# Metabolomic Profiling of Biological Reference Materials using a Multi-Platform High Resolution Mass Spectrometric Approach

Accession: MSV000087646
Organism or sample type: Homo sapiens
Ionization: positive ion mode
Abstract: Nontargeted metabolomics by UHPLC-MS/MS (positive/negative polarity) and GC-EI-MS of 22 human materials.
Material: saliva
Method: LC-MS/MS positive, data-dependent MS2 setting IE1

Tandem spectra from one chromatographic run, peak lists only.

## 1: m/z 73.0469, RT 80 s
Product m/z,int
55.0545,1000

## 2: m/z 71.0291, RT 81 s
Product m/z,int
71.0292,746
69.0269,105
68.5265,573
60.0218,118
59.5214,1000
58.9980,217
56.9650,62
50.5161,62

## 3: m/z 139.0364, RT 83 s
Product m/z,int
121.0285,809
111.0437,213
99.0031,1000
97.0076,661
92.0785,447
90.9669,219

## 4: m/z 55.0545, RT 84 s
Product m/z,int
55.0546,1000
53.0389,367
53.0025,154

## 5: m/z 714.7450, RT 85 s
Product m/z,int
410.8492,81
342.8604,71
290.8466,74
274.8730,917
258.8992,646
242.9251,59
206.8858,306
190.9119,399
122.9244,1000

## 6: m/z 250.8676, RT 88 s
Product m/z,int
209.0089,114
190.9982,65
114.8931,1000
72.0808,48

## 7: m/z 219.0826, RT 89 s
Product m/z,int
219.0828,1000
202.0567,28
177.0610,202
159.0505,417
86.9930,30
62.9819,63

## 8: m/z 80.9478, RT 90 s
Product m/z,int
80.9478,539
79.0543,835
65.0388,49
53.0389,1000

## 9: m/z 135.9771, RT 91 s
Product m/z,int
117.9193,180
94.9000,235
91.0542,1000
90.9476,220
62.0775,167
55.9347,219
51.0799,164

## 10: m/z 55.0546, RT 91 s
Product m/z,int
55.0546,1000
53.0390,401
53.0026,175
51.0233,20

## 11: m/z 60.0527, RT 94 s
Product m/z,int
60.0528,1000
54.0059,6
52.9231,6

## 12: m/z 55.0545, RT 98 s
Product m/z,int
55.0546,1000
53.0389,394
53.0025,169

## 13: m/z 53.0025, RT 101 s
Product m/z,int
53.0025,1000
51.0233,14

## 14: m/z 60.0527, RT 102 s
Product m/z,int
60.0527,1000
54.0059,13

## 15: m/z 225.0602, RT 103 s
Product m/z,int
225.0615,1000
208.0591,125
175.1181,105
148.9574,102
105.0336,109
100.1119,100
92.0814,117
84.0806,270
84.0443,306
74.9451,97

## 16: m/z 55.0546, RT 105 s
Product m/z,int
55.0546,1000
53.0389,384
53.0025,150
51.0233,24

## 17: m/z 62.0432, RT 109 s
Product m/z,int
62.0432,1000
62.0369,651
61.0651,11

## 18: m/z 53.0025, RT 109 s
Product m/z,int
53.0026,1000
51.0233,6

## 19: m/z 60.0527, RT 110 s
Product m/z,int
60.0810,290
60.0528,1000
60.0447,527

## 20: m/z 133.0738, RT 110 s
Product m/z,int
91.0582,1000
90.0550,548

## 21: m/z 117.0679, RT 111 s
Product m/z,int
71.0685,1000
70.0652,268

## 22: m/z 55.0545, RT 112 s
Product m/z,int
55.0546,1000
53.0389,336
53.0026,157
51.0234,14

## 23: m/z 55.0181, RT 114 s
Product m/z,int
55.0182,270
53.0390,1000
53.0138,52
53.0026,410

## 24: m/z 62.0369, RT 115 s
Product m/z,int
62.0369,1000
58.3194,20

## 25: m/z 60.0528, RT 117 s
Product m/z,int
60.0528,1000
54.0059,8

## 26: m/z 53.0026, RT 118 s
Product m/z,int
53.0389,136
53.0026,1000

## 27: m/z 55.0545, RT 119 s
Product m/z,int
55.0546,1000
53.0389,333
53.0138,18
53.0026,140
51.0233,22

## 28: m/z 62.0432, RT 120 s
Product m/z,int
62.0433,1000
55.4277,11

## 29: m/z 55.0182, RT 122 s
Product m/z,int
55.0182,333
53.0389,1000
53.0026,428
51.0233,52

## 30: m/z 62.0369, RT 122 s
Product m/z,int
62.0433,1000
62.0369,662

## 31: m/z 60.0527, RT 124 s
Product m/z,int
60.0527,1000
54.0059,7

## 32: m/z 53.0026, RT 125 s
Product m/z,int
53.0026,1000
51.0233,5

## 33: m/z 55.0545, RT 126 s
Product m/z,int
55.0546,1000
53.0390,359
53.0026,144
51.0233,17

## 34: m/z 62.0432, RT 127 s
Product m/z,int
62.0433,1000
62.0369,619

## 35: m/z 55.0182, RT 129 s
Product m/z,int
55.0182,304
53.0390,1000
53.0026,409

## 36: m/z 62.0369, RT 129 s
Product m/z,int
62.0433,1000
62.0369,658
62.0322,145

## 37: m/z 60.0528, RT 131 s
Product m/z,int
60.0810,263
60.0528,1000
60.0447,367
59.9907,6

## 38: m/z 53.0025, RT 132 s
Product m/z,int
53.0026,1000
51.0233,5
50.0155,5

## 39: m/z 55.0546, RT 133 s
Product m/z,int
55.0546,1000
53.0390,349
53.0026,160

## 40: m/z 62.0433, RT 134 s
Product m/z,int
62.0433,1000
62.0370,653
62.0321,189

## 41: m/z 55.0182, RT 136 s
Product m/z,int
55.0182,295
53.0390,1000
53.0026,474
51.0233,53

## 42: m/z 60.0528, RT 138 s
Product m/z,int
60.0528,1000
54.0057,5

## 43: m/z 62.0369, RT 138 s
Product m/z,int
62.0369,1000
56.9659,20
50.0567,22

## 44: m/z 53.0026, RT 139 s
Product m/z,int
53.0389,124
53.0026,1000

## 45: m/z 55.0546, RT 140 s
Product m/z,int
55.0546,1000
53.0390,368
53.0026,150

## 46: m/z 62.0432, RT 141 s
Product m/z,int
62.0432,1000
58.2190,12

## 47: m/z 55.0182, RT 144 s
Product m/z,int
55.0182,269
53.0390,1000
53.0026,420

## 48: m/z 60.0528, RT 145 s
Product m/z,int
60.0528,1000
54.0059,7

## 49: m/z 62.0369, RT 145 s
Product m/z,int
62.0369,1000
53.5301,18

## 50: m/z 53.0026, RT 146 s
Product m/z,int
53.0389,125
53.0026,1000

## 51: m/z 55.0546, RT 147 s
Product m/z,int
55.0546,1000
53.0390,344
53.0026,146
51.0233,19

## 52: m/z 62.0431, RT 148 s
Product m/z,int
62.0433,1000
59.1851,13
55.0762,13

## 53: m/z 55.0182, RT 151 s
Product m/z,int
55.0182,322
53.0389,1000
53.0026,412
51.0233,53

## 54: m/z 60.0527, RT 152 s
Product m/z,int
60.0528,1000
54.0060,7

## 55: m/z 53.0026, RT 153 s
Product m/z,int
53.0389,127
53.0026,1000

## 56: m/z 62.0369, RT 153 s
Product m/z,int
62.0433,1000
62.0369,616
62.0322,156

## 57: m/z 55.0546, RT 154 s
Product m/z,int
55.0546,1000
53.0390,380
53.0026,172

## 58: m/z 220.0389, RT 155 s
Product m/z,int
184.0964,425
160.0969,1000
142.0864,878
140.0702,355
130.0863,378
118.0864,802
112.0755,737
101.0598,994
100.0758,640
60.0446,337

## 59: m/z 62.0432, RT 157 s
Product m/z,int
62.0433,1000
55.3381,16

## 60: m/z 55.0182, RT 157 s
Product m/z,int
55.0181,279
53.0389,1000
53.0025,394
51.0233,49

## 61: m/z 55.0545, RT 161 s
Product m/z,int
55.0545,1000
53.0389,398
53.0025,187

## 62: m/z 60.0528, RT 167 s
Product m/z,int
60.0811,678
60.0528,958
60.0447,1000

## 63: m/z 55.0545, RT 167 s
Product m/z,int
55.0546,1000
53.0389,378
53.0138,22
53.0026,170
51.0233,27

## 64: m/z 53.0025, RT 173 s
Product m/z,int
53.0026,1000
51.0234,26
50.0155,9

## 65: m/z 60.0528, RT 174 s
Product m/z,int
60.0810,732
60.0528,793
60.0447,1000

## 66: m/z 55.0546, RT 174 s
Product m/z,int
55.0546,1000
53.0390,353
53.0026,167
51.0233,19

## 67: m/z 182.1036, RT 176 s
Product m/z,int
176.9823,53
168.8777,50
163.9401,54
159.0123,60
156.9978,195
140.0708,50
139.9821,1000
116.9663,518
108.0444,118
104.9260,66

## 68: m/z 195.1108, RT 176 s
Product m/z,int
195.1120,1000
175.1193,285
149.1079,202
142.1604,144
138.0664,342
92.0780,143
89.0596,208
70.0652,177

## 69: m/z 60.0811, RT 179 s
Product m/z,int
60.0811,533
60.0528,718
60.0447,1000

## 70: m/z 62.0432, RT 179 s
Product m/z,int
62.0433,1000
59.5213,30

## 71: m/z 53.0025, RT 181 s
Product m/z,int
53.0026,1000
51.0233,28
50.0155,11

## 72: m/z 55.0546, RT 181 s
Product m/z,int
55.0546,1000
53.0389,350
53.0138,21
53.0026,166
51.0233,27

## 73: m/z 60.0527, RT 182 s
Product m/z,int
60.0528,1000
58.0882,13
54.0058,16

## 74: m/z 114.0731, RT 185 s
Product m/z,int
108.9583,162
91.0573,197
90.9477,625
86.0712,59
73.0468,51
72.9371,1000
72.0809,47
70.0652,50

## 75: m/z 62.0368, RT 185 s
Product m/z,int
62.0369,1000
59.5214,28
56.0075,29

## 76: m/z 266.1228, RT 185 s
Product m/z,int
266.1241,135
243.1068,532
241.0910,1000
199.0446,438
197.0288,132
185.0284,139
159.0132,87
156.9975,354
142.9813,94
110.0715,62

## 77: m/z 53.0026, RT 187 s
Product m/z,int
53.0026,1000
51.0233,25
50.0155,6

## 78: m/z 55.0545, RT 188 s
Product m/z,int
55.0546,1000
53.0390,346
53.0026,160
51.0234,14

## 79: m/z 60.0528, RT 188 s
Product m/z,int
60.0528,1000
50.9423,9

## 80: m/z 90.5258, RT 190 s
Product m/z,int
79.0209,63
73.0468,233
72.9372,1000
72.0808,146
71.9294,75

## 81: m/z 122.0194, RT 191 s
Product m/z,int
122.0192,1000
105.0335,216
103.9552,22
99.0034,52
97.0075,209
80.9301,23
79.0543,204
78.9969,17
62.9293,315

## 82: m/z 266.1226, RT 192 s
Product m/z,int
266.1241,72
243.1071,500
241.0912,1000
201.0591,64
199.0446,526
197.0290,182
185.0287,108
159.0128,89
156.9975,351
142.9824,142

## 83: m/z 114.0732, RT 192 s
Product m/z,int
108.9583,131
91.0574,120
90.9477,553
86.0713,41
72.9372,1000

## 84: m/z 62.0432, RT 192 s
Product m/z,int
62.0433,1000
59.9518,17
59.5212,28
58.7429,16

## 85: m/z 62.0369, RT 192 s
Product m/z,int
62.0369,1000
59.5213,42

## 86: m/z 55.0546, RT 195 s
Product m/z,int
55.0546,1000
53.0390,375
53.0026,168

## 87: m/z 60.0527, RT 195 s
Product m/z,int
60.0810,584
60.0528,952
60.0447,1000

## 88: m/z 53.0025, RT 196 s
Product m/z,int
53.0025,1000
51.0233,26
50.0155,9

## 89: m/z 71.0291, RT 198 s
Product m/z,int
71.0292,607
68.5265,710
66.4645,84
60.0218,83
59.5214,1000
58.9981,292
55.9347,209
53.0390,302
53.0026,308

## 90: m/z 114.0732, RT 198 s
Product m/z,int
108.9582,164
91.0573,227
90.9476,628
86.0712,66
73.0468,46
72.9371,1000
72.0808,48

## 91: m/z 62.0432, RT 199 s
Product m/z,int
62.0432,1000
59.5211,25
54.6840,15

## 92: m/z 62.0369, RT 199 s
Product m/z,int
62.0369,1000
59.7749,25
59.5213,51

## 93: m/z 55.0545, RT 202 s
Product m/z,int
55.0546,1000
53.0389,354
53.0026,153

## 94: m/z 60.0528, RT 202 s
Product m/z,int
60.0810,625
60.0528,1000
60.0447,966
59.9305,27

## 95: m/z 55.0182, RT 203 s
Product m/z,int
55.0182,147
53.0389,1000
53.0026,495

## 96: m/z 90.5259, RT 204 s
Product m/z,int
81.0002,49
79.0210,84
73.0468,270
72.9371,1000
72.0807,147
71.9293,87
65.0387,50

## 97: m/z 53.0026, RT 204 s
Product m/z,int
53.0026,1000
51.0233,24
50.0154,8

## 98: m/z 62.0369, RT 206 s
Product m/z,int
62.0369,1000
59.5213,48
57.1612,27
50.0740,30

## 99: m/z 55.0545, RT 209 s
Product m/z,int
55.0546,1000
53.0390,389
53.0026,140

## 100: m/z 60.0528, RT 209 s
Product m/z,int
60.0527,1000
54.0059,16
